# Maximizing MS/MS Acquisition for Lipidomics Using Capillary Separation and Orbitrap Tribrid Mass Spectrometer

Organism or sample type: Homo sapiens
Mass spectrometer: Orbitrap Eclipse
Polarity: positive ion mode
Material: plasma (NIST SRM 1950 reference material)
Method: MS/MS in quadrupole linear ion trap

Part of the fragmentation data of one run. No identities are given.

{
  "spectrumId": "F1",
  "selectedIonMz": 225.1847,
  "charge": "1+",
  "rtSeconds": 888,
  "peaks": [[211.1180,0.03],[210.1970,0.02],[208.9780,0.07],[207.1730,0.04],[197.1380,0.04],[169.0291,0.05],[164.9850,0.04],[154.9470,0.03],[151.0751,0.03],[147.0141,0.09],[137.0931,0.03],[122.9830,0.04],[121.1010,0.02],[111.1151,0.02],[105.0660,0.45],[99.0400,0.03],[95.0361,0.07],[83.0721,0.04],[80.9940,0.35],[79.0800,0.13],[71.0520,0.04],[69.0380,0.07],[66.9840,0.03],[56.9751,0.11],[54.9021,1.00]]
}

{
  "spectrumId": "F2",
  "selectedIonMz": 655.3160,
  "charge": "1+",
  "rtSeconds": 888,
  "peaks": [[639.1750,0.49],[625.3120,0.22],[622.2880,0.20],[601.3100,1.00],[600.2360,0.37],[599.1950,0.14],[598.4280,0.22],[597.7670,0.26],[586.3500,0.21],[584.0260,0.22],[568.2750,0.17],[565.1300,0.16],[545.5010,0.23],[545.1390,0.47],[544.0830,0.29],[540.2940,0.26],[532.8901,0.18],[525.0080,0.16],[469.3051,0.14],[462.9950,0.20],[435.1520,0.21],[425.8190,0.33],[425.1310,0.24],[393.2490,0.36],[370.9800,0.15],[369.2070,0.34],[314.0430,0.14],[241.1350,0.18],[226.9800,0.15],[197.0020,0.15],[184.0800,0.25],[157.1770,0.15],[134.0821,0.16],[114.9840,0.15],[111.1130,0.15],[85.0910,0.29]]
}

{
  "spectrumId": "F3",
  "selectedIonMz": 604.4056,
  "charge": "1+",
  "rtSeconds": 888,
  "peaks": [[586.2500,0.17],[565.4120,0.11],[545.2490,0.13],[530.3010,0.12],[529.4240,0.11],[472.2130,0.16],[461.1941,0.31],[435.2340,0.16],[393.2150,0.24],[390.2721,0.13],[362.0221,0.13],[349.2440,0.83],[291.2531,0.22],[257.1160,0.18],[247.0550,0.33],[222.9680,0.17],[216.0181,0.68],[197.0360,0.12],[191.0790,0.23],[185.0060,0.11],[184.1781,0.29],[177.0220,0.30],[165.0191,0.19],[149.1471,0.20],[147.0500,0.23],[140.8931,0.19],[133.0511,1.00],[130.9181,0.13],[123.1311,0.23],[121.0010,0.16],[116.9070,0.14],[103.0641,0.66],[89.0230,0.88],[85.0691,0.21],[73.0000,0.14],[70.9890,0.25]]
}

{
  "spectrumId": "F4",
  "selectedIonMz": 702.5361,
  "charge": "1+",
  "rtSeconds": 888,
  "peaks": [[685.4991,0.15],[684.2700,0.08],[607.6770,0.09],[570.9950,0.08],[533.1990,0.08],[531.0801,0.08],[515.8780,0.08],[429.0961,0.10],[397.1660,0.09],[369.2220,0.19],[359.0681,0.08],[318.1010,0.08],[299.9971,0.14],[299.1100,0.11],[297.0290,0.13],[241.8430,0.10],[240.9541,0.23],[239.2241,0.30],[227.1710,0.71],[224.9500,0.16],[221.2231,0.14],[184.0711,0.13],[177.1000,0.47],[175.0780,0.11],[172.9461,0.10],[171.0740,0.13],[148.9580,0.12],[133.1060,0.86],[117.1260,0.28],[115.0440,0.14],[111.0751,0.09],[89.0451,1.00],[86.9890,0.25],[83.1040,0.16],[72.9321,0.08],[70.9740,0.41]]
}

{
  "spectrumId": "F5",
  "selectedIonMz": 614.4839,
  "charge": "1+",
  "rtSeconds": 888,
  "peaks": [[597.4611,0.04],[359.2620,0.03],[357.0901,0.03],[310.1851,0.05],[271.3060,0.03],[227.2030,1.00],[221.0540,0.03],[177.0691,0.07],[133.0320,0.19],[88.9981,0.14],[87.0470,0.03],[84.9921,0.02],[71.0210,0.04]]
}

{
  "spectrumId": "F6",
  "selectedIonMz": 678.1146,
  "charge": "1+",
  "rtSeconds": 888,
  "peaks": [[661.4290,0.21],[535.4350,0.06],[335.2600,0.13],[317.2120,0.03],[291.3030,0.81],[289.2621,0.04],[273.2191,0.09],[265.1390,0.03],[255.1541,0.03],[247.1850,0.43],[235.1590,0.03],[221.0941,0.06],[211.1301,0.05],[209.0560,0.11],[193.1530,0.05],[191.1320,0.07],[177.0760,0.29],[175.1170,0.09],[172.9790,0.03],[167.1350,0.03],[165.0661,0.16],[163.1620,0.03],[154.0590,0.12],[149.0401,0.09],[147.0730,0.14],[139.0181,0.03],[138.1281,0.03],[135.1631,0.04],[133.0690,1.00],[131.0210,0.11],[121.0580,0.14],[117.1300,0.03],[93.0020,0.03],[89.0651,0.99],[87.0001,0.19],[71.0881,0.25]]
}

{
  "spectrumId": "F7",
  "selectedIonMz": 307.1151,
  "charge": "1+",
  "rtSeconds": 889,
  "peaks": [[289.1220,0.52],[271.2701,0.16],[270.8260,0.11],[265.1140,0.14],[251.0360,0.42],[247.1580,0.24],[243.2040,0.13],[212.9790,0.38],[204.9651,0.17],[200.9921,0.12],[191.1570,0.16],[177.0390,0.14],[173.0170,0.11],[162.9901,0.19],[161.0491,0.12],[149.1001,0.30],[147.1070,0.25],[145.0480,0.19],[136.9971,0.15],[135.0441,0.30],[133.0960,0.17],[123.0870,0.31],[121.0141,1.00],[109.0580,0.30],[107.1160,0.18],[98.9501,0.19],[97.0760,0.17],[95.0861,0.44],[92.9760,0.12],[85.0351,0.22],[83.0520,0.22],[81.0121,0.35],[71.0900,0.12],[68.9170,0.31],[56.9640,0.34],[54.9141,0.16]]
}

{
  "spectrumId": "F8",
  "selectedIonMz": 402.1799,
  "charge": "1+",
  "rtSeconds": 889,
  "peaks": [[347.1430,0.36],[314.1130,0.22],[300.0351,0.44],[298.9870,0.14],[296.0830,0.94],[295.0970,0.19],[291.0680,0.17],[284.2231,0.14],[282.0831,0.13],[240.0070,0.58],[239.0461,0.54],[228.0000,0.14],[227.0671,0.21],[226.0000,0.92],[225.0140,1.00],[222.0800,0.53],[221.1270,0.32],[185.0211,0.37],[171.0761,0.13],[168.0320,0.12],[166.9540,0.25],[157.0120,0.22],[150.0130,0.13],[148.9480,0.69],[139.0251,0.17],[129.0520,0.32],[125.1520,0.42],[121.0960,0.13],[111.0481,0.10],[107.1050,0.14],[100.1170,0.13],[99.0610,0.45],[90.9301,0.08],[72.9660,0.17],[71.0450,0.13],[56.9340,0.13]]
}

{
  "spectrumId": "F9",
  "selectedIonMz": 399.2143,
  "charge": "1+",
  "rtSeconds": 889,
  "peaks": [[383.1320,0.07],[382.2990,0.18],[347.4141,0.09],[316.1600,0.25],[298.1840,0.06],[283.2331,0.16],[277.2040,0.20],[271.2160,1.00],[267.1421,0.11],[249.1351,0.27],[239.1730,0.08],[220.9800,0.10],[213.0851,0.07],[209.0531,0.12],[200.1070,0.14],[199.0201,0.14],[183.0851,0.11],[177.1060,0.15],[165.1420,0.61],[149.0071,0.07],[146.9910,0.12],[133.1030,0.33],[120.9840,0.41],[119.1090,0.12],[117.0380,0.07],[111.0081,0.12],[102.0620,0.11],[101.1170,0.14],[95.0470,0.10],[89.0031,0.33],[88.1170,0.20],[81.0580,0.14],[71.0680,0.37],[57.9520,0.07],[56.9501,0.40],[54.9411,0.09]]
}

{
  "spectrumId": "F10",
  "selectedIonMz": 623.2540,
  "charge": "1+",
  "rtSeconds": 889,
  "peaks": [[581.2110,0.10],[567.2610,1.00],[566.8160,0.04],[525.2161,0.14],[511.3300,0.02],[510.9680,0.03],[449.1581,0.14],[435.0750,0.03],[393.0340,0.25],[369.1210,0.08],[337.0060,0.02],[313.1410,0.08],[255.1250,0.12],[175.0400,0.12],[83.0961,0.03]]
}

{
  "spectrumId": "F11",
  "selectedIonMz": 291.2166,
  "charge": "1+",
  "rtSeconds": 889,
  "peaks": [[273.3151,1.00],[255.2540,0.75],[245.2570,0.37],[231.1931,0.37],[217.1060,0.17],[215.1240,0.22],[213.0681,0.24],[203.1501,0.20],[199.2120,0.28],[197.0611,0.24],[174.9310,0.19],[173.1240,0.18],[164.9890,0.22],[161.0130,0.16],[159.0670,0.17],[151.1390,0.32],[149.0641,0.39],[147.1450,0.20],[137.1361,0.18],[135.0600,0.39],[133.1101,0.29],[123.0260,0.49],[121.0480,0.78],[119.0050,0.15],[113.0870,0.16],[109.1480,0.54],[107.1080,0.30],[105.0741,0.29],[97.0870,0.24],[95.0780,0.53],[89.0051,0.75],[85.0340,0.99],[81.0340,0.34],[71.0940,0.33],[56.9770,0.49],[44.9271,0.38]]
}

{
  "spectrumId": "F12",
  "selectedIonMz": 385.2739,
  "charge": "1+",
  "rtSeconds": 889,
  "peaks": [[313.0960,0.05],[299.0760,0.24],[295.3091,0.07],[294.9830,0.10],[281.1060,0.05],[273.1590,0.04],[239.0181,0.48],[227.0200,0.15],[225.0520,1.00],[221.1051,0.38],[167.0130,0.18],[149.0670,0.19],[147.1370,0.03],[145.0460,0.04],[143.0190,0.04],[133.0880,0.05],[131.1190,0.05],[129.1020,0.03],[123.0710,0.04],[121.1410,0.04],[119.1480,0.08],[117.0701,0.04],[109.0941,0.03],[107.1151,0.06],[105.1351,0.06],[102.0680,0.05],[99.0800,0.11],[95.0390,0.09],[93.1251,0.11],[91.0991,0.22],[81.0670,0.10],[79.0090,0.11],[72.9650,0.14],[67.0321,0.12],[57.0341,0.03],[54.9860,0.03]]
}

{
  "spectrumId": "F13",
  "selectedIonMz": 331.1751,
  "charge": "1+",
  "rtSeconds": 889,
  "peaks": [[313.1750,0.25],[295.1031,0.05],[289.0400,0.05],[271.2670,0.21],[270.7850,0.12],[268.2130,0.08],[257.2071,0.06],[253.0741,0.05],[247.1200,0.05],[228.9990,0.05],[200.9690,0.05],[189.1550,0.15],[176.9950,0.09],[175.0800,0.07],[163.0110,0.05],[160.8821,0.13],[149.1330,0.16],[145.1760,0.08],[135.0861,0.11],[131.0750,0.09],[123.1020,0.07],[121.0670,0.10],[117.1560,0.07],[109.0401,0.08],[107.9270,0.30],[100.9711,0.05],[99.0170,1.00],[97.0470,0.09],[95.1110,0.09],[91.1261,0.13],[83.0470,0.11],[81.0570,0.11],[73.0490,0.08],[66.9430,0.06],[57.0810,0.10],[54.9040,0.06]]
}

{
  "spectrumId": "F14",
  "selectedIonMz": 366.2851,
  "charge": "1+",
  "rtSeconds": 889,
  "peaks": [[349.1260,0.14],[348.2980,0.07],[309.2670,0.04],[307.1860,0.06],[284.8551,0.04],[209.1261,0.05],[202.1930,0.03],[199.1900,0.05],[195.0330,0.08],[190.9450,0.03],[177.0110,0.03],[171.1970,0.03],[164.9591,0.04],[157.0380,0.03],[150.9190,0.09],[150.0681,0.03],[148.9950,0.13],[133.0960,0.21],[123.0770,0.05],[120.9881,0.03],[101.0290,0.10],[99.1151,0.07],[97.1030,0.06],[96.0840,0.03],[95.0980,0.07],[89.0080,0.33],[88.1191,0.06],[85.0480,1.00],[84.0300,0.03],[83.0371,0.48],[81.0950,0.08],[71.0971,0.71],[68.9520,0.08],[66.9650,0.03],[59.0020,0.06],[56.9740,0.71]]
}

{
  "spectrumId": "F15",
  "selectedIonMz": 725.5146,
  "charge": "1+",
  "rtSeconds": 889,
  "peaks": [[708.5690,0.16],[669.2700,0.20],[661.1700,0.14],[635.4810,0.15],[618.4180,0.25],[613.1360,0.18],[582.4010,0.14],[574.8640,0.18],[568.5400,0.20],[517.9341,0.24],[517.4081,0.18],[476.9150,0.30],[426.9451,0.16],[385.2780,0.14],[367.3890,0.14],[335.1500,0.24],[292.2230,0.44],[291.2560,0.31],[248.0781,0.32],[247.1861,0.18],[216.0700,0.28],[202.1871,0.49],[185.1270,0.16],[184.1230,0.46],[147.0860,0.15],[135.0170,0.22],[133.9680,0.32],[132.9740,0.65],[123.0711,0.31],[122.0761,0.14],[102.1170,0.29],[89.0370,1.00],[87.0330,0.23],[85.0140,0.18],[84.0441,0.26],[71.0230,0.21]]
}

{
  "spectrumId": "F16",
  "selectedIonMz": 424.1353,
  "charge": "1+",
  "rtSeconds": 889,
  "peaks": [[407.1990,0.03],[365.1170,0.03],[364.2130,0.05],[263.1970,0.06],[245.1980,0.06],[175.1570,0.02],[162.9681,0.02],[149.0790,0.02],[144.1070,0.04],[137.1020,0.02],[133.0540,0.05],[123.0760,0.03],[111.1371,0.03],[108.9070,0.03],[99.1001,0.36],[95.1240,0.06],[89.0700,0.08],[85.0620,1.00],[83.0150,0.06],[81.0340,0.03],[71.0760,0.03],[69.0220,0.08],[59.9750,0.21],[56.9460,0.05]]
}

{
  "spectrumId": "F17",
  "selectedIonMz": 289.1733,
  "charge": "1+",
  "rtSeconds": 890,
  "peaks": [[271.1650,1.00],[247.1430,0.41],[245.1590,0.24],[243.1621,0.61],[233.0870,0.26],[229.1630,0.37],[215.1361,0.23],[211.0760,0.30],[197.0140,0.40],[191.1820,0.19],[187.0931,0.28],[176.9550,0.21],[175.0670,0.20],[170.9961,0.22],[161.0890,0.26],[158.9110,0.27],[151.0271,0.20],[149.0960,0.44],[146.9700,0.34],[145.0040,0.23],[135.1240,0.29],[133.1370,0.30],[123.1050,0.41],[120.9601,0.58],[119.0300,0.28],[109.1240,0.56],[107.1051,0.32],[105.0480,0.32],[99.0410,0.87],[95.0451,0.54],[85.0021,0.39],[83.0381,0.25],[81.0420,0.33],[68.9690,0.37],[57.0510,0.21],[54.9500,0.22]]
}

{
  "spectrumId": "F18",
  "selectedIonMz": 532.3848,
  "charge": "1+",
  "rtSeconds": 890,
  "peaks": [[516.2640,0.24],[515.3610,0.33],[497.1950,0.11],[473.4041,0.09],[404.3820,0.14],[403.2020,0.16],[354.8201,0.08],[322.1001,0.07],[299.1910,0.15],[298.8581,0.17],[295.1850,0.11],[284.9950,0.09],[278.2010,0.13],[277.2400,0.09],[255.1310,0.09],[239.0550,1.00],[230.2280,0.09],[227.0461,0.13],[225.0640,0.53],[221.1150,0.68],[195.2231,0.14],[184.0991,0.18],[166.9980,0.18],[164.9960,0.10],[149.0230,0.20],[147.0780,0.08],[135.1150,0.08],[134.0881,0.09],[133.0310,0.71],[122.9821,0.11],[121.0621,0.21],[111.0900,0.11],[104.1440,0.20],[89.1140,0.30],[72.9750,0.11],[71.0010,0.10]]
}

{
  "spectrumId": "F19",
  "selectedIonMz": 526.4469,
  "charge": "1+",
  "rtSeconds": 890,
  "peaks": [[509.4530,0.03],[427.3420,0.06],[386.2961,1.00],[385.9020,0.03],[385.1971,0.11],[228.2551,0.18],[227.1230,0.14],[184.0100,0.02],[175.0080,0.02],[147.1130,0.02],[136.0381,0.02],[134.0960,0.02],[133.0761,0.08],[123.0660,0.03],[121.1590,0.03],[119.1401,0.02],[107.0410,0.02],[105.0720,0.04],[100.0950,0.04],[96.0260,0.02],[95.0481,0.05],[91.0460,0.03],[89.0510,0.02],[81.0210,0.03],[79.0190,0.03],[67.0630,0.03]]
}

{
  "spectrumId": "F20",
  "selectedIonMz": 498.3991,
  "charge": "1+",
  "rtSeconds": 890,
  "peaks": [[498.3990,0.41],[481.4010,0.13],[480.3680,0.03],[463.3281,0.04],[452.1250,0.04],[445.4090,0.05],[427.2600,0.07],[327.1810,0.32],[323.2190,0.06],[283.2220,0.35],[265.1790,0.04],[239.0590,0.07],[221.1700,0.05],[216.0660,0.03],[194.9870,0.03],[185.9671,0.08],[185.0311,0.06],[184.0700,0.13],[177.0621,0.41],[175.0950,0.03],[133.1280,1.00],[131.0221,0.03],[123.0380,0.05],[105.0600,0.05],[103.9811,0.08],[102.1360,0.04],[99.0600,0.06],[97.0770,0.04],[89.0350,0.87],[87.0300,0.06],[85.0611,0.48],[83.0470,0.16],[81.0511,0.04],[71.0190,0.44],[58.8960,0.05],[56.9880,0.32]]
}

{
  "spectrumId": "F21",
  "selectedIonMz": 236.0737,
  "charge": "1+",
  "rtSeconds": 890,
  "peaks": [[221.0230,0.06],[220.1810,0.02],[219.0500,1.00],[218.1750,0.05],[208.2130,0.03],[194.1530,0.03],[180.0921,0.25],[179.1020,0.12],[175.0170,0.03],[162.1001,0.03],[158.0580,0.02],[140.9711,0.45],[138.1461,0.02],[137.0900,0.03],[135.0910,0.04],[133.0221,0.04],[124.0900,0.02],[122.9121,0.04],[120.0151,0.04],[119.0141,0.02],[112.9850,0.02],[110.1450,0.02],[109.0830,0.03],[107.0780,0.05],[105.0920,0.08],[104.0191,0.06],[101.9870,0.03],[94.9690,0.49],[81.1171,0.04],[77.0391,0.05],[58.8960,0.03],[57.9870,0.11],[57.0360,0.33],[55.9411,0.07],[44.9020,0.02]]
}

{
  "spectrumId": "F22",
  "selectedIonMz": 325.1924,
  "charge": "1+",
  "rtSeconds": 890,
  "peaks": [[307.3270,0.07],[297.2570,0.03],[269.1021,1.00],[213.1891,0.23],[109.1040,0.02],[80.9740,0.02],[68.9591,0.03],[56.9560,0.15]]
}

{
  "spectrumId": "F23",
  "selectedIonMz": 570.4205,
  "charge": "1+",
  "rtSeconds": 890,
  "peaks": [[552.3540,0.19],[227.2021,0.34],[186.0551,0.23],[185.0341,0.43],[184.0430,1.00],[133.0640,0.05],[125.0610,0.02],[106.1090,0.06],[105.0620,0.29],[104.0891,0.87],[89.0390,0.04],[87.0530,0.03],[59.9741,0.03]]
}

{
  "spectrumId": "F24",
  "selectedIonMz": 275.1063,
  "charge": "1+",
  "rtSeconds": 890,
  "peaks": [[257.2150,0.44],[229.2860,0.06],[219.1650,0.06],[217.1691,0.11],[215.1501,0.07],[201.2540,0.14],[196.9711,0.59],[191.0230,0.04],[187.1700,0.07],[177.0800,0.06],[175.0910,0.07],[172.9170,0.06],[163.0410,0.08],[159.0471,0.05],[149.1880,0.11],[147.1600,0.09],[145.0300,0.10],[137.0970,0.06],[135.0600,0.11],[133.0710,0.08],[123.0760,0.08],[121.1530,0.07],[119.0610,0.08],[109.0890,0.20],[107.1380,0.09],[105.0591,1.00],[97.0621,0.06],[95.0180,0.24],[93.0720,0.06],[85.0450,0.07],[83.0621,0.04],[80.9921,0.08],[71.0680,0.06],[69.0210,0.10],[67.0500,0.07],[57.0190,0.11]]
}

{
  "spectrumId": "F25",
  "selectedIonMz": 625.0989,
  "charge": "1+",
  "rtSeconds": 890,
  "peaks": [[590.4440,0.05],[589.9120,0.08],[569.2490,0.25],[567.8431,0.05],[545.9581,0.08],[370.0431,0.27],[369.2231,0.16],[368.8080,0.07],[354.9561,0.05],[313.1210,0.07],[299.9800,0.47],[299.0080,0.30],[296.0891,0.46],[295.0820,0.47],[281.9971,0.08],[281.1610,0.06],[240.0580,0.45],[239.0500,1.00],[228.0621,0.07],[227.0010,0.06],[226.0250,0.43],[225.1051,0.68],[222.0221,0.38],[221.1610,0.57],[220.8250,0.05],[168.0410,0.09],[167.0031,0.20],[149.8420,0.09],[149.0201,0.23],[129.9410,0.41],[112.0061,0.11],[104.0730,0.12],[91.1091,0.07],[86.0340,0.73],[73.0650,0.11],[68.8840,0.10]]
}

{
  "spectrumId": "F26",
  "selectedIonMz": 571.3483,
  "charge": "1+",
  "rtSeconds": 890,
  "peaks": [[554.4450,0.02],[554.0370,0.03],[553.3621,0.34],[551.3610,0.02],[228.1100,0.33],[227.1810,0.40],[201.0101,0.02],[187.0880,0.07],[186.0791,0.55],[185.0971,0.41],[184.0880,1.00],[180.9640,0.03],[168.0210,0.03],[135.1560,0.03],[133.0860,0.11],[125.0520,0.04],[123.0061,0.04],[107.0660,0.03],[106.0660,0.13],[105.0340,0.36],[89.9730,0.02],[89.0370,0.08],[87.0140,0.08],[86.0570,0.12],[85.0310,0.03],[71.0211,0.03],[69.0310,0.02],[60.0070,0.02]]
}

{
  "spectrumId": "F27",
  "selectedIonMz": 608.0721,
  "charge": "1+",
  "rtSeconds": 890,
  "peaks": [[591.7480,0.03],[591.1530,0.17],[553.0251,0.05],[525.0450,0.04],[445.0880,0.03],[409.1350,0.03],[371.0771,0.04],[369.0740,0.03],[358.9190,0.04],[340.7310,0.04],[325.1890,0.04],[313.3121,0.03],[299.3230,0.03],[295.1990,0.08],[291.2821,0.03],[277.9140,0.03],[240.0761,0.07],[239.2440,0.07],[231.0420,0.05],[227.0011,0.09],[225.0231,0.08],[223.0851,0.07],[221.1271,0.04],[202.9111,0.05],[184.0490,0.08],[131.0510,0.26],[129.9620,0.48],[119.0051,0.04],[116.9981,0.03],[113.0411,0.03],[112.0790,0.17],[90.9610,0.03],[87.0070,0.35],[86.0001,1.00],[84.0420,0.07],[68.9920,0.13]]
}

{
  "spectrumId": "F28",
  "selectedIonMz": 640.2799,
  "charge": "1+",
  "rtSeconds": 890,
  "peaks": [[623.9270,0.04],[623.2900,1.00],[622.2570,0.08],[598.2230,0.02],[581.1971,0.04],[569.4291,0.04],[567.2571,0.55],[542.4401,0.04],[533.3700,0.02],[525.2200,0.05],[483.3080,0.05],[449.0961,0.05],[432.9080,0.02],[393.3481,0.02],[392.9810,0.06],[391.7650,0.04],[337.2691,0.08],[312.9650,0.04],[284.7290,0.02],[280.1370,0.02],[219.8981,0.03],[216.1690,0.03],[184.0370,0.06],[81.1090,0.02]]
}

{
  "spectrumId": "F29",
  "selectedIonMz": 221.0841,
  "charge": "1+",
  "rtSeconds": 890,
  "peaks": [[208.9790,0.10],[205.1550,0.08],[195.1710,0.03],[181.0280,0.06],[180.0400,0.03],[177.0870,0.09],[167.0361,0.05],[163.1051,0.03],[149.0410,1.00],[139.0320,0.03],[135.1710,0.06],[133.1331,0.02],[125.0830,0.03],[123.1630,0.06],[121.0680,0.06],[111.0900,0.04],[109.0830,0.05],[106.9920,0.06],[98.9761,0.02],[97.1320,0.04],[95.0960,0.08],[93.0891,0.14],[92.0990,0.04],[91.0551,0.23],[83.0780,0.03],[79.0871,0.03],[75.0361,0.11],[73.9961,0.04],[72.9620,0.32],[71.0550,0.03],[68.9700,0.07],[66.9190,0.03],[56.9681,0.09],[55.0181,0.05]]
}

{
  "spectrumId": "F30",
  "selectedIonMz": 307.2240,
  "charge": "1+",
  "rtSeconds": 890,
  "peaks": [[289.2570,0.49],[279.1620,0.18],[271.1391,0.16],[251.0221,0.26],[247.1650,0.21],[229.1440,0.12],[213.0590,0.39],[195.2120,0.11],[175.0280,0.10],[165.0071,0.12],[163.0051,0.34],[161.0920,0.16],[151.0380,0.18],[149.0220,0.54],[147.0280,0.20],[145.0911,0.12],[140.9921,0.15],[135.1090,0.19],[133.1530,0.17],[125.0450,0.11],[123.0611,0.34],[121.1080,1.00],[119.1261,0.10],[109.1081,0.42],[107.1131,0.24],[97.0731,0.25],[95.1160,0.31],[84.9911,0.15],[83.0330,0.22],[81.0351,0.20],[71.0340,0.20],[68.9900,0.21],[66.9080,0.12],[58.9590,0.10],[56.9660,0.22],[54.9900,0.12]]
}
